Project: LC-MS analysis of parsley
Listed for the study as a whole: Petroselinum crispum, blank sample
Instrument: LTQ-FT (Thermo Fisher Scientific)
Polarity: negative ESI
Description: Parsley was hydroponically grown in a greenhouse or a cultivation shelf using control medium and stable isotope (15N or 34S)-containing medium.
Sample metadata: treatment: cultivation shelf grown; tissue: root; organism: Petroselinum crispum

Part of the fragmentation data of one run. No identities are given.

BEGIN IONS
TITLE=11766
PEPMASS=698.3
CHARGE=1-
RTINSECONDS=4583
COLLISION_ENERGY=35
210.1 73
228.4 30
254.1 485
271.2 178
272.1 999
288.2 72
306.1 386
357.4 21
425.4 670
491.0 34
535.5 47
568.3 40
569.5 154
636.4 23
679.6 67
680.3 297
END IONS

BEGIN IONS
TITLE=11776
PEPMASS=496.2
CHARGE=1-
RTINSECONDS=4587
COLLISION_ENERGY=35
174.9 999
289.3 41
315.1 24
371.4 22
373.2 29
403.2 26
415.4 27
417.2 37
433.2 88
477.4 33
END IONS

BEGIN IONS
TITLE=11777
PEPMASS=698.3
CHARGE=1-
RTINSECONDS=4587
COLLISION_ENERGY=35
210.1 74
236.1 22
254.2 615
255.2 35
271.1 224
272.1 999
274.2 22
303.1 24
306.1 498
391.5 24
416.3 30
425.3 808
466.6 30
473.5 42
494.4 27
534.4 27
535.5 41
568.4 78
569.5 115
680.4 343
END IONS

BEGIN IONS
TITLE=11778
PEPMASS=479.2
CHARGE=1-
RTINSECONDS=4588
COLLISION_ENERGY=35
174.9 999
251.1 29
279.2 42
286.3 56
289.3 50
310.5 41
355.1 94
359.3 46
364.3 27
369.3 37
371.4 69
373.0 55
384.3 27
408.3 59
431.4 73
432.8 520
433.5 70
434.3 101
435.3 169
443.3 32
447.2 41
462.0 179
END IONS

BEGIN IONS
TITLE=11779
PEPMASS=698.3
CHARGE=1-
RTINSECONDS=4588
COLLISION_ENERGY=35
209.5 21
210.2 78
254.1 709
255.3 59
271.3 204
272.1 999
273.2 125
279.4 21
306.2 354
307.2 78
424.7 50
425.3 607
426.4 253
448.4 40
507.6 21
517.3 25
535.3 25
569.4 124
570.4 39
677.1 50
680.2 169
681.3 197
END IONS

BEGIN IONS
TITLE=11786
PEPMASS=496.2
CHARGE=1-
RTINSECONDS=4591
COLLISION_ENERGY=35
175.0 999
207.3 27
219.0 32
289.4 20
329.3 52
362.1 40
371.2 26
372.9 24
377.2 24
433.4 44
438.0 22
449.2 51
451.7 77
456.4 21
457.5 29
460.2 28
477.4 54
END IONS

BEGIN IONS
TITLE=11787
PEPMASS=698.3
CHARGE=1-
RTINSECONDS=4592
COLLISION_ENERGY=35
210.1 90
228.9 30
236.0 49
254.1 615
255.0 31
271.1 228
272.1 999
288.2 78
306.1 449
307.1 26
308.0 39
309.3 29
391.2 38
425.4 809
434.4 29
456.3 55
491.5 29
535.4 36
544.0 24
569.5 166
679.3 39
680.3 423
END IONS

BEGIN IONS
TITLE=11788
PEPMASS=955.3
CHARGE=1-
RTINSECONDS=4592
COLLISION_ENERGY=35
271.2 39
461.2 35
463.2 240
491.3 274
545.3 43
609.3 21
643.2 24
653.1 70
679.2 37
683.3 170
773.3 194
803.4 999
815.3 29
816.2 68
817.2 106
835.3 552
937.1 20
END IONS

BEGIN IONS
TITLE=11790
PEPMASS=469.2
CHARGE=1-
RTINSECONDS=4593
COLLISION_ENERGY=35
175.0 999
289.2 36
329.3 29
373.0 22
450.6 62
451.4 37
END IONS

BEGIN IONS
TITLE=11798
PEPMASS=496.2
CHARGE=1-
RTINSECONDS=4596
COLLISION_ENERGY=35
166.7 50
173.1 47
175.0 999
238.0 78
271.5 55
297.0 43
299.4 53
329.4 93
373.1 50
385.0 87
415.3 55
417.5 94
432.2 120
436.4 44
450.2 70
451.3 52
452.8 116
458.4 71
459.4 68
477.6 229
478.3 43
481.5 63
END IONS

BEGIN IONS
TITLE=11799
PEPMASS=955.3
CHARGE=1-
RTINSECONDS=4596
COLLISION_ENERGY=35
299.2 26
371.3 28
461.3 34
463.3 233
491.3 309
545.2 64
611.2 33
639.3 46
643.3 35
653.1 84
679.3 72
683.3 173
773.2 297
803.3 999
816.2 77
817.3 187
835.3 582
894.9 26
937.3 59
END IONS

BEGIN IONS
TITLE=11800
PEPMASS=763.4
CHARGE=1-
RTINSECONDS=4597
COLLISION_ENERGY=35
453.4 58
455.6 373
483.5 999
511.5 30
523.3 57
537.5 241
549.4 153
551.6 323
569.5 195
570.2 30
571.6 53
595.5 165
613.5 202
625.5 32
631.6 56
701.5 154
731.4 25
END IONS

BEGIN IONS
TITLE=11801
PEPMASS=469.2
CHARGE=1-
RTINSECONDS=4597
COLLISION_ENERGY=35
174.9 999
289.2 47
329.3 35
337.1 27
371.2 30
373.1 28
405.9 21
415.2 23
425.3 26
433.2 20
450.5 37
451.5 25
END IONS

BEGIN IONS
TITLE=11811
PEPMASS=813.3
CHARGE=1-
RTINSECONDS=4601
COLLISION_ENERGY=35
675.3 999
767.2 27
END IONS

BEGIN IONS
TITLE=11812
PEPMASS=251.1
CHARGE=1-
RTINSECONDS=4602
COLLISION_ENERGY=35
96.9 10
99.0 17
110.9 10
136.2 15
151.0 12
153.0 11
163.3 14
166.7 39
179.3 21
181.4 10
188.9 10
190.9 10
194.2 16
207.1 84
208.0 91
209.2 40
210.0 7
222.1 100
223.2 102
233.1 76
235.0 11
251.1 999
END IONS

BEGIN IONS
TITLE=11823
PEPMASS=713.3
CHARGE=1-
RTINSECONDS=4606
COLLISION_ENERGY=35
270.2 27
311.1 65
368.5 32
369.3 124
383.1 72
407.2 21
459.3 23
490.1 24
505.3 999
506.5 21
519.4 147
520.4 21
523.4 180
537.3 917
551.2 28
561.6 40
666.7 23
667.5 34
677.3 20
695.3 33
698.3 124
END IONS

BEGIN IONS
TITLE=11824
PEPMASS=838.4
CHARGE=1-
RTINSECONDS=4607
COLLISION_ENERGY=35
272.1 636
306.1 37
310.9 29
478.2 32
486.3 41
525.2 35
531.6 83
565.5 999
582.3 30
597.7 42
640.4 30
648.0 59
709.7 91
731.3 36
752.3 34
760.2 44
791.8 47
793.3 58
794.4 137
802.3 41
820.2 61
828.5 51
END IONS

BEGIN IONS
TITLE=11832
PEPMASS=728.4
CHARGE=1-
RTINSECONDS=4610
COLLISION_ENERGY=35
254.2 30
272.1 58
288.0 48
306.2 999
489.3 47
501.2 49
551.4 32
683.5 27
709.4 26
END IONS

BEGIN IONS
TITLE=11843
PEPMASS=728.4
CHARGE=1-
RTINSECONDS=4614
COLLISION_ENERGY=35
254.2 56
272.3 39
279.2 22
288.1 101
306.1 999
396.2 23
455.4 31
489.5 29
501.3 57
502.3 37
518.3 25
533.5 28
552.2 35
569.5 23
585.7 22
683.8 54
710.3 59
END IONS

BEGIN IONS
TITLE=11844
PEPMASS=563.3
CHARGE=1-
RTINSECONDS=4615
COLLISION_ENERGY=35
255.2 20
269.1 999
270.1 73
431.2 254
443.1 29
502.4 143
503.4 661
505.8 24
517.1 29
END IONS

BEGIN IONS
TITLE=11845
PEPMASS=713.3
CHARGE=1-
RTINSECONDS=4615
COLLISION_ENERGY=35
272.1 102
297.4 47
311.3 41
343.4 55
369.3 292
383.4 75
412.5 27
416.4 26
459.5 28
481.2 24
505.3 812
506.5 41
519.3 227
523.4 76
537.3 999
538.2 104
666.9 42
668.3 27
669.3 30
694.6 43
695.4 45
698.2 134
END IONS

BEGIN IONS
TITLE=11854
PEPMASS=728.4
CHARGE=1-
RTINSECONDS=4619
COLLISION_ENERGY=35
254.2 67
272.2 51
288.1 32
306.1 999
339.1 23
340.3 23
397.4 56
398.1 32
502.5 53
551.2 24
552.3 43
647.3 20
684.3 28
696.7 40
END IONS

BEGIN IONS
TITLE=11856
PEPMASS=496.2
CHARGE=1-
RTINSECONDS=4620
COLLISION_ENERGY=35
174.9 999
238.1 210
273.0 84
274.8 109
275.4 122
329.5 66
359.9 65
393.4 80
404.5 76
409.2 80
412.4 72
433.1 66
436.2 414
449.3 63
452.1 221
453.2 135
457.3 74
460.7 259
477.6 173
478.3 77
479.4 126
481.7 83
END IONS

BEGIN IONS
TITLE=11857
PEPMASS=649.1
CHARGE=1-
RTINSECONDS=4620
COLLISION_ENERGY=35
207.3 32
319.2 102
337.3 78
354.9 59
384.0 89
391.3 98
392.8 201
397.2 115
406.6 34
410.1 83
485.8 48
491.6 40
565.4 57
585.9 81
587.6 171
599.2 67
603.2 384
604.7 202
605.3 999
612.5 33
617.4 43
627.0 137
END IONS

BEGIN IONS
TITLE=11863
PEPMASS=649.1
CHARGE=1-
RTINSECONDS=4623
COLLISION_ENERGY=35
230.3 32
261.0 67
304.1 42
313.2 41
390.1 39
457.4 27
467.4 37
489.6 34
495.2 44
505.0 44
507.3 45
520.3 36
545.2 54
572.3 38
573.5 46
586.5 30
602.8 42
603.7 93
605.3 999
612.6 62
631.4 135
640.1 64
END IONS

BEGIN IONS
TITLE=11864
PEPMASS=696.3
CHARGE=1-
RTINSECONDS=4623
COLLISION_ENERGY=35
210.2 27
254.1 84
272.2 305
287.8 49
306.1 999
342.1 24
384.1 33
423.0 113
454.8 30
456.3 41
513.6 51
517.0 24
580.2 58
624.1 31
633.3 23
642.6 58
650.1 111
652.7 97
656.8 46
660.3 58
677.8 48
679.5 48
END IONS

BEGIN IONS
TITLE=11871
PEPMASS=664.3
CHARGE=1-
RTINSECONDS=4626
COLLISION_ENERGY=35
254.1 100
282.0 28
288.1 142
290.2 25
306.1 46
308.2 39
316.1 56
334.1 195
352.2 191
368.1 54
370.2 40
386.3 751
404.2 877
420.1 37
422.3 999
456.3 61
535.6 37
548.1 45
586.6 31
618.5 65
628.2 40
646.4 365
END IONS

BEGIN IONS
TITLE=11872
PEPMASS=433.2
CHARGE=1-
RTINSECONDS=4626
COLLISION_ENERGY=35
274.2 52
306.3 117
357.4 999
387.1 22
389.3 943
401.2 45
END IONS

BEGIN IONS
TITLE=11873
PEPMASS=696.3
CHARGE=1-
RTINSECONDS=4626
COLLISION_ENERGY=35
254.1 269
272.2 165
279.2 87
288.0 107
306.1 999
307.2 55
400.2 37
433.2 32
496.2 51
519.8 40
530.5 39
567.3 95
590.5 34
616.6 64
618.5 54
623.7 51
650.4 47
651.1 136
652.3 42
664.3 44
665.0 107
678.3 324
END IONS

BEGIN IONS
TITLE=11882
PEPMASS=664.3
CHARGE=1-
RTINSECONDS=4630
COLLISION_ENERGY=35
223.2 21
254.1 130
288.1 145
290.0 28
306.1 121
308.2 103
316.3 45
334.2 186
352.1 168
368.3 77
370.1 55
386.2 949
404.2 999
422.2 806
610.4 27
628.1 100
645.7 97
646.3 476
END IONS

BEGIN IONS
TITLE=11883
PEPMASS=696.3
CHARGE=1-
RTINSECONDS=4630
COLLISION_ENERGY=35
254.2 123
272.2 51
288.1 89
289.3 35
306.1 999
307.4 26
421.3 27
503.3 27
538.7 42
550.4 31
563.1 27
565.5 32
573.4 37
618.3 30
624.2 50
630.5 28
636.9 58
649.8 43
652.7 83
653.4 42
677.3 33
678.4 220
END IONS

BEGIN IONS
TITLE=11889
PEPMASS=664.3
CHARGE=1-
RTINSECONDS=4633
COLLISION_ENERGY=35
227.9 22
243.3 49
246.0 30
254.1 115
264.3 27
285.2 26
288.0 171
306.1 104
316.1 38
334.2 151
352.2 147
368.2 89
370.1 42
386.2 874
404.2 999
422.3 681
531.3 31
538.3 21
548.2 26
628.2 108
645.5 62
646.3 558
END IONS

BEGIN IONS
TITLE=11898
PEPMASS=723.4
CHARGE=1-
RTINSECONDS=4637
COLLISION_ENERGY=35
233.0 55
322.0 68
366.1 59
367.2 278
381.2 79
397.4 59
398.3 63
411.0 60
531.3 45
563.2 26
572.4 29
589.1 219
619.3 31
664.2 25
673.2 34
674.4 29
677.3 101
678.3 999
679.3 739
681.3 394
692.4 26
707.4 88
END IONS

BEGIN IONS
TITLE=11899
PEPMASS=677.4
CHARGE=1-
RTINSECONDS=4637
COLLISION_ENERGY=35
235.0 37
279.3 66
305.2 26
397.2 999
415.3 496
614.3 26
658.8 23
END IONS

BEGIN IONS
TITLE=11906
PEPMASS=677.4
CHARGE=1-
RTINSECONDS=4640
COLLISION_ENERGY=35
235.2 29
279.2 22
287.0 26
305.2 95
397.2 999
415.3 274
631.2 30
END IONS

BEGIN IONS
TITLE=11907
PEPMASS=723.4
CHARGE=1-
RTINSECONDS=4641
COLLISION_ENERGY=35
264.9 36
274.1 23
280.3 26
293.1 21
366.2 61
367.2 69
399.3 27
411.2 163
449.3 60
508.2 27
531.3 86
588.9 56
631.4 21
641.0 30
677.3 95
678.3 629
679.3 999
680.1 25
681.4 189
682.2 21
706.9 24
707.5 58
END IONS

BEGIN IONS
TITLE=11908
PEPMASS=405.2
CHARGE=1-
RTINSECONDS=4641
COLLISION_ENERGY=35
312.4 80
328.1 57
329.4 36
330.2 22
341.4 76
355.2 320
359.3 290
360.4 26
361.3 24
373.4 73
387.3 999
END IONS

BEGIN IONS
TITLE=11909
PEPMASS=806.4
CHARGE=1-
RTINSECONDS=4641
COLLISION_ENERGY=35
287.4 68
304.4 71
396.6 116
397.3 381
415.4 77
531.3 174
669.6 78
677.3 999
679.6 59
722.3 94
729.1 75
747.6 97
755.4 75
759.6 430
760.4 104
761.5 133
762.2 155
767.9 60
774.1 305
785.1 59
788.3 390
792.6 60
END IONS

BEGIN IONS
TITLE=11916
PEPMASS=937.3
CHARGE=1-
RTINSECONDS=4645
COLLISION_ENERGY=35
366.1 51
461.4 108
487.2 26
581.3 40
609.4 82
611.4 47
623.4 40
625.3 932
639.5 48
653.0 150
678.3 30
679.3 715
697.2 35
729.4 26
745.3 159
772.3 72
773.2 656
798.2 43
799.5 94
816.6 148
817.3 999
873.9 32
END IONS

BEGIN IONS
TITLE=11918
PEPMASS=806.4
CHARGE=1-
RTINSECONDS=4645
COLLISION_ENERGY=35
334.2 198
381.0 170
397.3 567
415.2 418
530.2 180
548.4 221
613.5 341
664.7 291
677.3 586
678.6 312
687.2 174
688.6 145
715.0 215
745.9 151
754.2 239
759.6 999
761.0 468
761.8 390
762.4 237
782.8 202
787.4 809
788.4 330
END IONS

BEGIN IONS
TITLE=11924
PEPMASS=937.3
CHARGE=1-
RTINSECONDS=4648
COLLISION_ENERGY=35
366.2 31
445.4 21
461.3 96
581.3 24
609.2 95
611.3 48
623.3 59
625.2 837
639.3 38
653.2 184
679.3 681
697.1 63
729.0 29
745.3 150
773.2 517
789.4 31
798.7 33
799.4 73
817.2 999
893.2 24
END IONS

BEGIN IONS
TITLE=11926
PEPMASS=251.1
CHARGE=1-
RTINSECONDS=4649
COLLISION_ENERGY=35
97.0 10
125.6 12
137.2 11
158.2 9
159.0 8
163.2 14
167.2 7
179.1 49
180.1 8
181.1 8
189.3 10
190.8 12
205.3 19
206.2 53
207.2 150
208.2 5
209.1 45
222.5 64
223.2 97
230.9 21
233.0 223
251.2 999
END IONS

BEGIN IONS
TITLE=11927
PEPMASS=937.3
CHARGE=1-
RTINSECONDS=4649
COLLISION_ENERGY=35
461.2 133
462.3 109
609.1 92
610.3 50
611.4 75
623.4 124
625.2 759
626.3 780
653.2 190
654.2 107
678.7 65
679.4 622
680.4 684
697.2 66
745.3 110
746.5 98
773.4 486
774.4 540
799.5 125
800.5 80
817.1 907
818.2 999
END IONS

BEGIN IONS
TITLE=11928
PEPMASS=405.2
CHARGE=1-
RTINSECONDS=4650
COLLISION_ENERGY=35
312.2 118
328.4 39
329.4 32
330.2 27
341.4 144
345.4 52
355.2 423
359.3 586
360.4 22
361.4 20
362.4 31
363.3 46
373.2 103
386.5 40
387.3 999
END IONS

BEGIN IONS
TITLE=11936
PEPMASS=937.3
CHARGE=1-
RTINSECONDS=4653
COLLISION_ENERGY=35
366.5 36
461.3 80
487.4 31
609.3 78
611.2 29
623.4 64
624.6 33
625.4 542
635.2 31
653.1 137
679.3 638
697.0 38
745.3 98
773.3 512
797.4 24
798.3 144
799.3 245
817.3 999
868.0 65
877.6 36
919.4 47
END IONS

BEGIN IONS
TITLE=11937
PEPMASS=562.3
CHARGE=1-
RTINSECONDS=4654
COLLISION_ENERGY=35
269.1 370
277.4 27
431.1 62
502.4 999
END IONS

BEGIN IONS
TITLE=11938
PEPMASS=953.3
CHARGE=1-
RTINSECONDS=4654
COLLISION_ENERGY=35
487.2 32
503.3 271
569.4 29
596.3 23
599.5 24
625.3 27
637.6 45
665.5 72
677.2 26
679.3 116
694.5 26
695.6 45
771.3 48
773.4 24
789.5 32
799.4 85
815.3 366
817.1 332
833.3 999
861.8 45
909.5 39
935.2 208
END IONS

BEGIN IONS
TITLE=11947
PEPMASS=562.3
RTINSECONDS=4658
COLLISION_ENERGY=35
269.1 235
431.2 65
443.2 24
502.4 999
END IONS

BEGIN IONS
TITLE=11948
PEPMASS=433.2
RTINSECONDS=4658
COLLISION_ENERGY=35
153.0 33
207.1 22
239.2 36
274.3 39
306.2 135
357.3 999
358.4 52
383.2 44
387.3 30
389.3 979
401.3 161
405.3 161
415.3 47
END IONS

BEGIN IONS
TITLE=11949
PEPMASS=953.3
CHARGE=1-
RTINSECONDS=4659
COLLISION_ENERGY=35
306.0 21
491.5 27
500.6 30
503.3 392
625.0 31
635.5 26
649.7 21
653.4 20
661.4 26
665.5 42
679.3 70
787.3 37
799.4 61
815.4 585
817.2 176
833.3 999
883.8 93
888.7 27
906.6 42
909.6 29
935.4 74
END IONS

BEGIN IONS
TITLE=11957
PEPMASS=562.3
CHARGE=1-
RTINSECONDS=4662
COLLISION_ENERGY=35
268.5 31
269.1 202
277.3 32
431.1 39
502.4 999
END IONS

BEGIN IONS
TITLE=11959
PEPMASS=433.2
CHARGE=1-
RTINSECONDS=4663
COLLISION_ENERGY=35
153.0 56
207.0 34
239.2 71
274.2 22
306.2 70
318.0 21
319.2 40
357.3 985
358.4 123
373.0 34
383.3 44
387.3 96
389.3 999
401.3 233
405.2 220
415.3 27
END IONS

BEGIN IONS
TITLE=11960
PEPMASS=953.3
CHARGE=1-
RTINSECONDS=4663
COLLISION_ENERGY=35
503.3 419
607.1 124
620.1 147
625.2 139
635.5 59
636.9 68
639.6 53
677.3 40
679.2 283
695.2 183
721.2 52
746.8 51
801.3 43
815.3 999
817.1 337
833.2 740
859.3 58
884.2 55
893.0 51
909.5 75
922.9 46
935.2 184
END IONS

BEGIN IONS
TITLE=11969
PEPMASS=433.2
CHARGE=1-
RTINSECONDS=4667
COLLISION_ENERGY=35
127.1 23
153.0 39
207.1 119
239.1 113
261.2 33
273.1 44
306.4 161
326.8 26
340.4 101
357.3 842
358.3 252
373.2 84
382.1 38
383.4 150
387.2 60
389.4 999
397.3 34
400.7 77
401.4 502
405.3 227
415.1 97
417.4 26
END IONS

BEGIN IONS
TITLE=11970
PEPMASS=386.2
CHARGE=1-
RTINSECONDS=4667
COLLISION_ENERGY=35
128.0 999
179.2 21
180.1 35
190.1 40
257.2 96
259.3 54
272.3 22
324.2 53
340.3 97
342.3 244
343.4 30
367.5 74
368.4 121
370.4 27
371.5 26
END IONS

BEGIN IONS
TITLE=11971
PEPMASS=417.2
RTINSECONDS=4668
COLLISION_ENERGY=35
207.1 27
272.2 140
341.4 26
373.3 155
385.3 999
399.1 25
END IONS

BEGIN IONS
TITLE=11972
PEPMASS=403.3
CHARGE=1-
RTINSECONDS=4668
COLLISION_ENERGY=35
274.5 25
339.2 151
357.3 999
359.3 248
371.3 21
375.4 33
385.4 98
END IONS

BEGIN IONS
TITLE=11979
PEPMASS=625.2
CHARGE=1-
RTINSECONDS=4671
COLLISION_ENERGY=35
306.2 23
487.2 999
END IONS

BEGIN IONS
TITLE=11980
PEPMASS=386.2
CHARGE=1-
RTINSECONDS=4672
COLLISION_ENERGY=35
128.0 999
180.1 67
190.0 24
191.6 57
207.1 70
215.4 22
216.0 26
231.8 34
234.1 24
257.2 62
314.3 81
315.3 29
324.4 24
339.3 35
340.2 75
342.4 216
343.2 39
354.1 27
367.3 28
368.3 78
369.3 29
371.4 50
END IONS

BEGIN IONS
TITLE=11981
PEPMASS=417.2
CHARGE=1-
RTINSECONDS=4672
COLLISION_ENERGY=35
272.3 80
373.4 76
385.3 999
399.2 35
END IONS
